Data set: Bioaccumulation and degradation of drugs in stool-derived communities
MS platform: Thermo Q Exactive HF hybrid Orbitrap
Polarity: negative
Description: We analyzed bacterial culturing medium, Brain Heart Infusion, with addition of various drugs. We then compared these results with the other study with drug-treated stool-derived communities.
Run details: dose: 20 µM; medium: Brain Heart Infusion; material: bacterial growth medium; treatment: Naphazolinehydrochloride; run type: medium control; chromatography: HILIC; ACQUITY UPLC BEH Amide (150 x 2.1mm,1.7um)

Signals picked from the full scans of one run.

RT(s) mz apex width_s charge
87 263.071 1.1e6 18 1
87 182.996 5.3e5 12 -
87 313.141 3.7e5 5 -
87 257.078 2.9e5 5 -
87 290.125 2.5e5 5 -
87 199.061 2.3e5 13 -
87 205.009 1.4e5 21 -
87 410.160 2.4e5 3 -
87 388.188 2.3e5 9 -
87 255.026 2.1e5 11 -
87 198.077 1.7e5 13 -
87 298.104 1.6e5 6 -
87 318.120 1.5e5 6 -
87 391.136 1.3e5 9 -
88 133.077 1.1e6 5 -
88 125.046 9.1e5 8 -
88 133.057 4.0e5 3 -
88 209.004 3.2e5 12 -
88 232.975 2.4e5 13 -
88 339.123 2.1e5 5 -
88 158.050 1.9e5 12 -
88 275.095 1.5e5 10 -
88 503.215 1.4e5 5 -
88 341.005 1.4e5 13 -
88 204.993 1.3e5 14 -
88 133.045 6.7e5 7 -
88 159.046 5.0e5 14 -
88 252.948 3.0e5 27 -
88 247.044 2.9e5 14 -
88 216.051 2.4e5 9 -
88 203.082 2.1e5 6 -
88 213.088 2.0e5 10 -
88 246.065 1.9e5 7 -
88 245.045 1.5e5 10 -
88 133.040 1.5e5 4 -
88 373.162 1.4e5 5 -
89 216.087 1.4e6 5 1
89 246.088 4.9e5 7 1
89 218.026 1.6e5 8 -
89 301.012 1.4e5 15 -
89 248.033 5.2e5 5 -
89 398.193 2.4e5 8 -
89 301.997 1.3e5 8 -
90 133.079 7.9e5 3 -
90 346.115 4.5e5 5 1
90 316.107 4.5e5 8 -
90 369.130 3.6e5 5 -
90 133.044 3.5e5 9 -
90 300.073 2.3e5 5 -
90 454.183 5.6e5 5 -
90 256.838 1.5e5 16 -
90 183.041 1.4e5 10 -
90 296.042 1.3e5 6 -
90 326.050 4.6e5 5 -
90 152.035 3.0e5 5 -
90 176.082 2.9e5 10 -
90 439.184 1.4e5 4 -
91 258.062 3.7e5 5 -
91 333.083 2.7e5 8 -
91 248.024 4.0e5 8 -
91 137.035 1.5e5 8 -
92 196.072 5.7e5 8 -
92 310.120 4.2e5 7 1
92 277.184 2.2e5 8 -
92 179.034 1.9e5 18 -
92 133.023 6.2e5 2 -
92 270.066 4.5e5 8 1
92 291.200 2.1e5 9 -
92 305.216 1.8e5 7 -
92 209.066 1.7e5 16 -
93 235.926 1.6e5 37 -
93 68.995 1.2e6 11 -
93 424.176 6.5e5 7 1
93 112.963 3.3e5 13 -
93 88.011 2.6e5 13 -
93 362.092 1.6e5 7 -
94 376.181 3.2e5 8 -
94 357.080 2.0e5 12 -
94 430.220 1.6e5 7 -
94 155.046 1.5e5 6 -
94 287.033 1.4e5 23 -
94 270.110 1.3e5 9 -
94 241.048 4.7e5 5 -
94 241.185 3.8e5 4 -
94 264.088 2.6e5 5 -
94 232.939 1.8e5 7 -
95 189.033 9.6e5 6 -
95 215.104 8.0e5 9 -
95 321.109 3.6e5 5 -
95 184.043 3.0e5 6 -
95 306.120 1.8e5 16 -
95 239.015 1.4e5 15 -
95 172.061 1.3e6 7 1
95 61.987 8.1e5 4 -
95 128.071 4.3e5 8 -
95 214.108 4.1e5 7 -
95 302.092 3.1e5 3 -
95 253.093 2.5e5 7 -
95 224.104 2.3e5 7 -
95 500.225 2.0e5 8 -
95 305.023 1.7e5 8 -
95 431.161 1.7e5 3 -
95 271.021 1.6e5 40 -
95 437.123 1.5e5 4 -
95 395.035 1.4e5 7 -
95 241.101 1.4e5 3 -
95 152.996 1.3e5 12 -
95 381.116 1.3e5 10 -
95 342.027 1.3e5 5 -
95 414.188 3.6e5 7 -
95 191.001 3.2e5 7 -
95 440.166 3.1e5 12 -
95 460.230 2.0e5 13 -
95 174.023 1.7e5 7 -
95 348.076 1.7e5 8 -
95 80.964 1.4e5 13 -
95 205.029 1.4e5 8 -
96 133.023 4.8e5 3 -
96 470.160 3.7e5 6 1
96 127.000 2.9e5 11 -
96 260.970 1.4e5 4 -
96 241.053 7.5e5 8 1
96 236.056 6.5e5 7 1
96 389.168 3.3e5 6 -
96 292.997 2.2e5 4 -
96 621.327 1.8e5 5 -
97 160.061 1.0e6 7 -
97 177.022 8.7e5 8 -
97 101.024 8.1e5 5 -
97 61.987 7.9e5 4 -
97 393.134 7.6e5 5 1
97 188.056 7.3e5 13 -
97 362.149 4.8e5 6 1
97 261.079 3.0e5 4 -
97 246.067 3.0e5 2 -
97 181.017 2.7e5 14 -
97 383.144 2.5e5 4 -
97 187.022 2.5e5 6 -
97 263.104 2.2e5 7 -
97 457.231 2.0e5 8 -
97 522.177 2.0e5 3 -
97 347.146 1.9e5 5 -
97 286.061 1.9e5 5 -
97 461.087 1.8e5 4 -
97 653.353 1.3e5 5 -
97 247.063 9.6e5 3 -
97 239.077 7.0e5 3 -
97 129.019 7.0e5 9 -
97 133.078 5.0e5 6 -
97 372.160 4.4e5 5 -
97 222.063 4.2e5 5 -
97 478.186 2.9e5 4 -
97 189.040 2.9e5 4 -
97 147.026 2.4e5 4 -
97 313.131 2.3e5 6 -
97 159.007 2.2e5 15 -
97 139.006 1.6e5 6 -
97 294.119 1.5e5 6 -
98 254.089 1.0e6 4 -
98 218.960 5.8e5 6 -
98 387.050 3.6e5 8 -
98 197.042 3.4e5 5 -
98 341.043 3.1e5 9 -
98 175.061 3.0e5 7 -
98 446.215 3.0e5 4 -
98 419.150 2.4e5 3 -
98 314.136 2.3e5 9 -
98 80.964 1.8e5 3 -
98 73.029 1.6e5 8 -
98 363.028 1.4e5 8 -
98 321.018 1.4e5 17 -
98 277.096 1.2e6 8 1
98 469.231 8.6e5 5 1
98 60.279 6.6e5 6 -
98 325.081 5.6e5 7 -
98 82.953 5.6e5 11 -
98 374.172 3.4e5 4 -
98 233.028 3.4e5 5 -
98 107.035 3.3e5 5 -
98 133.611 2.2e5 4 -
98 134.484 2.1e5 4 -
98 281.026 1.9e5 10 -
98 403.172 1.9e5 8 -
98 402.188 1.8e5 5 -
98 242.175 1.7e5 4 -
98 240.070 1.7e5 4 -
98 188.933 1.6e5 13 -
98 145.031 1.3e5 4 -
98 60.280 7.0e5 5 -
98 180.052 5.7e5 4 -
98 376.174 5.7e5 3 -
98 242.117 5.4e5 6 -
98 285.055 4.4e5 7 -
98 505.229 3.6e5 5 -
98 170.023 3.5e5 5 -
98 614.288 2.5e5 3 -
98 527.182 2.2e5 4 -
98 120.811 1.8e5 5 -
98 483.045 1.4e5 3 -
99 268.105 5.2e5 6 -
99 395.077 3.4e5 3 -
99 299.016 1.8e5 15 -
99 224.005 1.7e5 11 -
99 327.078 1.6e5 7 -
99 197.129 1.5e6 5 1
99 220.098 4.2e5 5 -
99 140.035 4.0e5 6 -
99 616.300 3.0e5 4 -
99 779.293 1.9e5 4 -
99 120.814 1.6e5 4 -
99 381.019 1.5e5 12 -
99 232.028 1.4e5 10 -
100 309.107 3.7e5 5 -
100 167.056 2.9e5 5 -
100 273.109 2.6e5 11 -
100 339.096 2.5e5 4 -
100 345.038 1.5e5 5 -
100 328.152 1.4e5 11 -
100 317.088 1.4e5 3 -
100 570.242 2.4e5 4 -
100 361.089 2.0e5 5 -
100 192.023 1.9e5 10 -
100 290.034 1.7e5 7 -
101 518.226 4.9e5 3 1
101 377.158 3.5e5 3 -
101 237.007 2.9e5 5 -
101 121.297 2.3e5 4 -
101 542.226 2.0e5 4 -
101 185.076 1.7e5 4 -
101 432.126 1.6e5 4 -
101 453.082 1.6e5 4 -
101 487.114 1.6e5 2 -
101 182.045 1.4e5 8 -
101 496.158 1.4e5 3 -
101 92.006 1.4e5 2 -
101 342.987 1.1e6 4 -
101 327.024 1.0e6 5 1
101 495.118 8.6e5 3 1
101 333.094 7.0e5 4 1
101 200.056 6.1e5 4 -
101 471.173 3.6e5 4 -
101 311.050 3.5e5 3 -
101 299.034 3.3e5 5 -
101 163.070 3.3e5 5 -
101 529.125 2.7e5 3 -
101 373.089 2.5e5 4 -
101 112.964 2.5e5 11 -
101 389.061 2.1e5 4 -
101 494.122 2.1e5 4 -
101 233.154 2.1e5 51 -
101 416.131 2.0e5 4 -
101 285.018 1.7e5 6 -
101 203.997 1.7e5 7 -
101 383.990 1.6e5 3 -
101 121.299 1.5e5 4 -
101 317.007 1.5e5 3 -
101 468.075 1.5e5 3 -
101 358.162 1.4e5 5 -
101 60.766 7.5e5 4 -
101 72.268 4.6e5 4 -
101 244.059 4.4e5 4 -
101 152.035 4.3e5 4 -
101 136.028 4.2e5 5 -
101 404.131 3.6e5 5 -
101 413.183 2.1e5 4 -
101 288.109 2.0e5 5 -
101 242.001 1.6e5 3 -
102 110.024 7.3e5 4 -
102 60.765 5.6e5 5 -
102 452.131 5.3e5 3 -
102 72.266 4.4e5 5 -
102 208.061 4.2e5 9 -
102 379.082 3.3e5 4 -
102 388.993 2.8e5 4 -
102 421.093 2.2e5 4 -
102 517.215 1.5e5 3 -
102 363.029 1.4e5 6 -
102 231.077 1.4e5 3 -
102 448.158 1.0e6 3 1
102 347.073 1.0e6 3 -
102 280.042 6.8e5 5 -
102 339.065 5.3e5 4 -
102 118.040 5.2e5 5 -
102 451.067 4.5e5 4 -
102 381.061 3.9e5 4 -
102 405.115 3.8e5 5 -
102 361.108 2.8e5 3 -
102 459.174 2.5e5 3 -
102 344.074 2.3e5 4 -
102 331.022 1.9e5 13 -
102 343.990 1.8e5 3 -
102 421.068 1.7e5 5 -
102 181.036 1.6e5 3 -
102 349.013 1.6e5 13 -
102 360.998 1.4e5 3 -
103 544.169 1.4e6 3 1
103 379.101 1.2e6 3 1
103 244.082 6.7e5 6 -
103 92.024 3.4e5 5 -
103 141.018 2.9e5 3 -
103 385.089 2.9e5 4 -
103 503.200 2.6e5 5 -
103 507.141 2.4e5 3 -
103 282.039 2.3e5 5 -
103 493.125 2.2e5 3 -
103 534.294 2.2e5 7 -
103 489.184 2.0e5 3 -
103 291.083 1.8e5 3 -
103 437.241 1.8e5 4 -
103 173.926 1.7e5 2 -
103 504.184 1.7e5 3 -
103 371.071 1.5e5 5 -
103 270.146 1.3e5 14 -
103 128.034 1.4e6 3 -
103 322.105 7.5e5 4 -
103 518.145 7.2e5 3 1
103 386.132 5.8e5 4 -
103 262.039 5.4e5 5 -
103 435.119 4.9e5 2 -
103 204.981 2.5e5 7 -
103 402.129 2.5e5 3 -
103 349.127 2.4e5 2 -
103 572.258 2.3e5 3 -
103 146.045 2.2e5 7 -
103 312.061 2.2e5 4 -
103 517.148 2.0e5 3 -
103 296.125 1.6e5 4 -
103 190.018 1.5e5 14 -
103 312.999 1.4e5 5 -
103 354.106 5.8e5 6 -
103 370.100 4.5e5 3 -
103 245.114 4.3e5 5 -
103 103.003 3.4e5 6 -
103 113.988 3.1e5 5 -
103 347.111 1.9e5 3 -
103 313.013 1.8e5 6 -
103 234.956 1.8e5 4 -
103 472.104 1.8e5 6 -
103 245.077 1.4e5 4 -
103 445.104 1.4e5 4 -
103 323.014 1.3e5 5 -
104 383.132 6.1e5 6 -
104 476.179 5.9e5 3 -
104 408.117 3.6e5 4 -
104 335.112 3.0e5 3 -
104 471.185 2.8e5 3 -
104 490.195 2.3e5 4 -
104 235.082 1.9e5 6 -
104 244.094 1.8e5 2 -
104 312.994 1.7e5 4 -
104 249.019 1.5e5 5 -
104 198.088 1.3e6 5 -
104 61.987 8.4e5 2 -
104 567.196 7.0e5 3 1
104 169.098 6.9e5 4 -
104 201.088 6.8e5 5 -
104 263.071 6.3e5 5 -
104 509.220 5.7e5 5 -
104 260.114 5.4e5 6 -
104 273.146 3.9e5 7 -
104 540.176 2.9e5 3 -
104 358.198 2.8e5 3 -
104 113.008 2.6e5 8 -
104 488.179 2.4e5 2 -
104 127.050 2.0e5 4 -
104 290.034 1.8e5 4 -
104 212.070 1.6e5 3 -
104 291.008 1.4e5 6 -
104 204.992 1.4e5 5 -
104 184.043 1.3e5 4 -
105 188.002 1.3e6 4 -
105 541.173 1.2e6 3 1
105 281.088 1.1e6 7 -
105 78.025 9.9e5 5 -
105 78.023 9.2e5 5 -
105 329.135 7.4e5 4 1
105 366.014 7.3e5 5 -
105 399.152 5.3e5 3 -
105 136.991 4.9e5 5 -
105 167.082 4.6e5 4 -
105 139.051 4.3e5 3 -
105 411.153 3.4e5 3 -
105 200.069 3.1e5 3 -
105 350.051 3.0e5 3 -
105 413.168 2.6e5 3 -
105 317.978 2.5e5 5 -
105 133.079 2.4e5 9 -
105 453.072 2.4e5 3 -
105 349.013 2.0e5 2 -
105 116.542 2.0e5 3 -
105 313.650 1.9e5 4 -
105 292.083 1.9e5 5 -
105 310.551 1.8e5 3 -
105 433.135 1.6e5 3 -
105 279.060 1.5e5 4 -
105 78.275 1.4e5 5 -
105 191.049 9.0e5 4 -
105 155.082 8.1e5 3 -
105 512.157 8.1e5 3 1
105 458.146 5.9e5 3 -
